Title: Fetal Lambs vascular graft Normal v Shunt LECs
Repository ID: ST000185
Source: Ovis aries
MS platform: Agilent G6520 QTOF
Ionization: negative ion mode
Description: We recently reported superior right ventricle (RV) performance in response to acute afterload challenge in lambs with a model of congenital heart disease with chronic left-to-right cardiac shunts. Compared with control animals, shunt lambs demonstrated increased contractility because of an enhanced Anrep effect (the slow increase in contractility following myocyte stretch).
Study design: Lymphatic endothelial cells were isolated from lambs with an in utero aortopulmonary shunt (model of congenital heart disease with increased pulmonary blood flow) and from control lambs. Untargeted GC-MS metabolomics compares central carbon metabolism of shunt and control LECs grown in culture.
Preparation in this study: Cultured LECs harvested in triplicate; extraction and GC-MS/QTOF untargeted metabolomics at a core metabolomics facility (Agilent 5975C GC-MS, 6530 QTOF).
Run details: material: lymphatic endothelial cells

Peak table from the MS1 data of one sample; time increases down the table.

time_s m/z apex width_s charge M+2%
1511 458.830 1.4e3 22 - -
1511 257.923 1.3e3 37 - -
1511 413.848 1.1e3 7 - -
1511 173.076 1.0e3 103 - -
1511 416.862 9.2e2 11 - -
1511 553.816 8.8e2 73 - -
1512 233.045 1.0e3 8 - -
1513 218.923 1.4e3 48 - -
1513 233.926 1.2e3 10 - -
1513 682.788 8.7e2 145 - -
1514 458.898 1.0e3 19 - -
1514 166.021 9.2e2 19 - -
1514 655.792 8.7e2 98 - -
1514 198.957 8.5e2 22 - -
1514 227.201 8.1e2 106 - -
1515 520.847 9.4e2 25 - -
1515 311.170 8.3e2 14 - -
1516 318.893 1.4e3 24 - -
1516 1031.011 1.1e3 32 - -
1516 432.902 9.0e2 16 - -
1516 353.858 8.7e2 59 - -
1517 253.025 1.3e3 6 - -
1517 415.870 1.2e3 51 - -
1518 168.965 1.0e3 34 - -
1518 134.971 1.0e3 21 - -
1519 807.989 1.5e3 152 - -
1519 293.888 1.4e3 10 - -
1519 205.016 8.3e2 6 - -
1519 210.917 8.0e2 60 - -
1520 192.885 1.4e3 5 - -
1520 443.249 8.4e2 16 - -
1520 312.897 8.0e2 10 - -
1521 222.027 1.6e3 32 - -
1522 413.850 1.3e3 15 - -
1522 197.036 1.0e3 17 - -
1523 276.943 1.6e3 18 - -
1523 250.019 9.8e2 13 - -
1524 205.012 9.4e2 8 - -
1525 350.841 9.7e2 47 - -
1526 282.251 1.2e3 42 - -
1526 460.899 1.1e3 68 - -
1527 256.898 1.1e3 51 - -
1527 209.008 9.3e2 8 - -
1528 443.255 9.9e2 99 - -
1528 432.894 8.1e2 11 - -
1529 248.970 1.3e3 16 - -
1530 458.832 1.5e3 24 - -
1530 264.031 1.2e3 15 - -
1530 199.168 1.1e3 17 - -
1530 434.879 1.1e3 28 - -
1530 639.780 9.5e2 87 - -
1530 458.905 8.6e2 13 - -
1531 318.890 1.4e3 11 - -
1531 161.003 8.4e2 42 - -
1533 253.024 1.2e3 5 - -
1533 251.018 1.2e3 46 - -
1534 442.860 9.9e2 15 - -
1535 201.025 1.4e3 55 - -
1535 198.955 1.1e3 5 - -
1536 408.860 1.5e3 158 - -
1536 205.013 9.9e2 27 - -
1537 158.920 8.2e2 75 - -
1537 319.227 8.1e2 25 - -
1538 168.963 9.9e2 17 - -
1538 291.199 8.5e2 31 - -
1539 517.850 1.6e3 81 - -
1539 220.923 9.6e2 31 - -
1539 197.034 9.4e2 8 - -
1541 248.971 1.3e3 15 - -
1541 300.990 1.0e3 26 - -
1541 254.955 9.3e2 11 - -
1542 413.855 1.3e3 16 - -
1542 233.044 1.1e3 52 - -
1542 639.786 8.2e2 11 - -
1543 533.810 1.5e3 139 - -
1543 197.041 8.3e2 9 - -
1544 250.019 9.2e2 20 - -
1545 253.027 1.5e3 20 - -
1546 560.805 9.1e2 120 - -
1546 325.186 9.0e2 19 - -
1547 455.834 1.4e3 57 - -
1548 265.030 1.6e3 5 - -
1549 358.878 1.6e3 83 - -
1549 325.182 9.7e2 17 - -
1550 438.858 1.6e3 12 - -
1551 416.870 1.2e3 9 - -
1551 170.832 1.1e3 199 - -
1551 233.039 1.0e3 11 - -
1551 199.170 8.8e2 11 - -
1551 470.885 8.6e2 61 - -
1552 284.267 1.0e3 78 - -
1552 596.801 8.5e2 9 - -
1552 348.840 8.1e2 33 - -
1554 318.893 1.3e3 28 - -
1554 462.898 1.0e3 92 - -
1554 477.833 1.0e3 11 - -
1554 198.871 9.4e2 7 - -
1554 311.899 8.5e2 21 - -
1554 285.041 8.5e2 7 - -
1554 208.068 8.5e2 35 - -
1555 278.944 1.5e3 79 - -
1555 294.887 1.4e3 6 - -
1555 199.168 9.2e2 40 - -
1555 553.817 8.5e2 10 - -
1556 325.186 9.8e2 26 - -
1558 265.036 1.2e3 9 - -
1558 218.926 8.7e2 12 - -
1559 656.790 1.6e3 101 - -
1559 372.873 1.2e3 27 - -
1559 280.939 1.0e3 24 - -
1559 496.882 8.5e2 11 - -
1560 276.945 1.7e3 14 - -
1560 499.840 1.1e3 9 - -
1560 161.007 9.6e2 8 - -
1560 1031.019 8.9e2 7 - -
1560 460.905 8.6e2 7 1 -
1560 445.247 8.4e2 9 - -
1561 415.870 1.4e3 18 - -
1561 434.879 1.1e3 12 - -
1562 305.216 9.0e2 29 - -
1562 155.060 8.6e2 144 - -
1563 500.845 1.6e3 30 - -
1563 253.024 1.1e3 26 - -
1563 166.024 9.3e2 32 - -
1564 438.855 1.7e3 36 - -
1564 248.969 1.2e3 5 - -
1564 214.914 1.1e3 68 - -
1565 318.889 1.4e3 7 - -
1565 432.894 8.4e2 17 - -
1565 312.899 8.2e2 42 - -
1566 413.850 1.3e3 15 - -
1566 399.862 1.0e3 89 - -
1566 596.807 8.9e2 15 - -
1566 161.004 8.5e2 27 - -
1566 496.891 8.2e2 6 - -
1566 227.203 8.2e2 4 - -
1566 441.242 8.1e2 41 - -
1566 498.873 8.1e2 12 - -
1567 265.033 1.3e3 5 - -
1567 353.857 9.9e2 46 - -
1568 168.963 1.0e3 26 - -
1569 638.782 1.5e3 186 - -
1569 430.835 1.4e3 93 - -
1569 138.937 1.3e3 103 - -
1569 122.967 8.8e2 67 - -
1570 196.884 1.4e3 14 - -
1570 265.035 1.3e3 5 - -
1570 580.812 1.1e3 47 - -
1570 122.032 1.0e3 84 - -
1570 406.864 1.0e3 84 - -
1570 233.040 1.0e3 8 - -
1571 209.006 1.2e3 8 - -
1571 205.014 9.0e2 11 - -
1571 286.915 8.6e2 5 - -
1572 1062.014 9.8e2 74 - -
1572 520.845 9.6e2 23 - -
1573 218.922 1.5e3 24 - -
1573 612.790 8.7e2 6 - -
1573 468.884 8.3e2 19 - -
1574 354.853 1.3e3 68 - -
1574 252.903 1.2e3 70 - -
1574 595.784 8.2e2 24 - -
1575 168.966 9.4e2 9 - -
1575 311.900 9.1e2 14 - -
1575 280.936 8.5e2 9 - -
1575 311.172 8.3e2 9 - -
1575 264.032 8.3e2 15 - -
1576 259.921 1.2e3 181 - -
1577 253.027 1.2e3 22 - -
1578 198.959 1.0e3 8 - -
1578 657.790 9.2e2 47 - -
1578 254.956 9.0e2 13 - -
1579 176.929 1.5e3 265 - -
1580 209.004 8.8e2 17 - -
1581 300.992 1.1e3 40 - -
1581 371.869 8.1e2 50 - -
1582 612.784 1.1e3 98 - -
1583 594.774 1.6e3 125 - -
1583 499.847 1.1e3 18 - -
1584 780.027 1.6e3 524 - -
1584 276.945 1.6e3 54 - -
1584 243.965 9.1e2 10 - -
1584 205.014 8.7e2 6 - -
1585 462.894 9.0e2 8 - -
1586 594.777 1.4e3 11 - -
1586 455.835 1.3e3 39 - -
1586 413.851 1.3e3 11 - -
1586 1031.014 9.0e2 81 - -
1586 207.136 8.1e2 8 - -
1587 256.896 1.1e3 15 - -
1587 264.037 9.4e2 11 - -
1587 580.819 8.2e2 10 - -
1588 490.801 1.3e3 118 - -
1589 98.952 1.2e3 33 - -
1589 416.869 1.1e3 19 - -
1589 251.018 1.1e3 47 - -
1590 579.814 1.5e3 118 - -
1590 458.831 1.5e3 31 - -
1590 222.025 1.1e3 10 - -
1591 399.860 1.2e3 28 - -
